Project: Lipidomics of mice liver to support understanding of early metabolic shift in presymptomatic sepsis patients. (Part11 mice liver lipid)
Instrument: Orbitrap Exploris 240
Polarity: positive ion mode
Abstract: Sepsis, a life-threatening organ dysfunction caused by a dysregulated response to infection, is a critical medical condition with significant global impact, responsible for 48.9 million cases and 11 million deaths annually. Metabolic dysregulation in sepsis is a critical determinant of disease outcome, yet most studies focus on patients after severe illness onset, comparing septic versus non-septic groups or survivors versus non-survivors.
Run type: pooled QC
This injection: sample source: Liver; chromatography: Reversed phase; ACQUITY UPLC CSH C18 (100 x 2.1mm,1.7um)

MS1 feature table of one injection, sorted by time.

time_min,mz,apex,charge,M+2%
14.65,1252.232,4.5e5,-,-
14.65,1477.341,4.1e5,-,-
14.65,220.935,3.7e5,-,-
14.66,636.629,3.2e6,1,14
14.66,1057.276,3.1e6,1,63
14.66,618.619,1.1e6,1,-
14.66,1469.425,9.2e5,-,-
14.66,285.010,6.8e5,-,-
14.66,722.528,4.5e5,-,-
14.66,526.432,4.4e5,-,-
14.66,519.139,3.9e5,-,-
14.67,1484.441,3.6e6,1,-
14.67,1464.329,2.9e6,1,94
14.67,1443.218,2.8e6,1,-
14.67,1444.640,2.5e6,-,-
14.67,1442.169,2.4e6,1,-
14.67,1463.328,2.0e6,-,-
14.67,1446.210,1.8e6,-,-
14.67,1446.638,1.5e6,-,-
14.67,1407.360,1.4e6,1,-
14.67,1444.096,1.3e6,1,56
14.67,1483.423,1.1e6,-,-
14.67,709.718,1.1e6,1,-
14.67,359.029,1.0e6,1,-
14.67,1428.374,9.1e5,1,109
14.67,299.062,8.5e5,-,-
14.67,355.070,7.9e5,1,28
14.67,1444.706,7.8e5,-,-
14.67,445.120,6.4e5,1,-
14.67,1382.416,6.4e5,-,-
14.67,268.978,6.2e5,-,-
14.67,1444.031,5.6e5,-,-
14.67,361.224,5.2e5,-,-
14.67,1468.428,4.9e5,-,-
14.67,1330.457,4.9e5,1,-
14.67,360.609,4.6e5,-,-
14.67,361.108,4.5e5,-,-
14.67,360.858,4.3e5,-,-
14.67,360.975,4.0e5,-,-
14.67,429.089,3.6e5,-,-
14.68,1447.304,1.4e6,-,-
14.68,1457.415,6.5e5,1,63
14.68,1427.381,6.2e5,-,-
14.68,1380.421,4.9e5,-,-
14.68,1456.415,3.7e5,-,-
14.69,278.893,3.9e5,-,-
14.70,1413.374,1.2e6,1,79
14.71,1416.278,2.7e6,1,-
14.71,879.745,6.4e5,2,-
14.73,996.309,1.3e6,1,85
14.73,1200.409,1.2e6,1,98
14.73,1174.375,6.4e5,1,-
14.73,1172.377,5.4e5,1,-
14.74,966.263,2.4e6,1,88
14.74,1064.427,5.7e5,1,83
14.76,607.566,1.3e6,1,-
14.76,846.293,1.0e6,1,71
14.77,642.603,3.8e6,1,11
14.77,663.533,2.8e6,1,15
14.77,1272.130,8.9e5,1,37
14.77,1374.380,7.3e5,-,-
14.77,684.651,5.8e5,1,-
14.77,670.635,4.9e5,-,-
14.77,715.546,3.8e5,-,-
14.77,341.305,3.5e5,-,-
14.78,1308.383,9.0e5,1,-
14.81,1486.260,4.7e5,1,-
14.81,1234.322,4.4e5,-,-
14.82,1235.324,5.5e5,1,71
14.83,202.078,4.4e6,-,-
14.83,1290.420,3.2e6,1,-
14.83,1368.183,2.6e6,1,-
14.83,1304.430,1.8e6,-,-
14.83,1211.293,1.8e6,-,-
14.83,1425.246,1.7e6,1,103
14.83,1263.199,1.3e6,1,80
14.83,1424.246,1.1e6,-,-
14.83,1249.236,8.9e5,-,-
14.83,203.086,8.0e5,-,-
14.83,1296.281,6.6e5,1,38
14.83,723.535,5.9e5,-,-
14.83,1310.304,5.5e5,1,66
14.84,1458.232,4.8e6,-,-
14.84,1322.323,4.7e6,1,-
14.84,1305.431,2.4e6,1,59
14.84,1161.182,1.6e6,1,46
14.84,1159.183,1.3e6,1,-
14.84,1250.235,1.2e6,1,73
14.84,1429.352,1.0e6,1,108
14.84,1263.548,8.7e5,1,-
14.84,1303.420,8.7e5,-,-
14.84,1185.308,6.8e5,1,104
14.84,1289.406,6.2e5,-,-
14.84,1308.306,5.8e5,-,-
14.84,992.263,5.4e5,1,-
14.84,268.978,5.0e5,-,-
14.84,1263.641,4.7e5,-,-
14.84,1178.208,4.2e5,1,-
14.84,1329.321,4.0e5,1,-
14.85,996.308,6.4e5,1,96
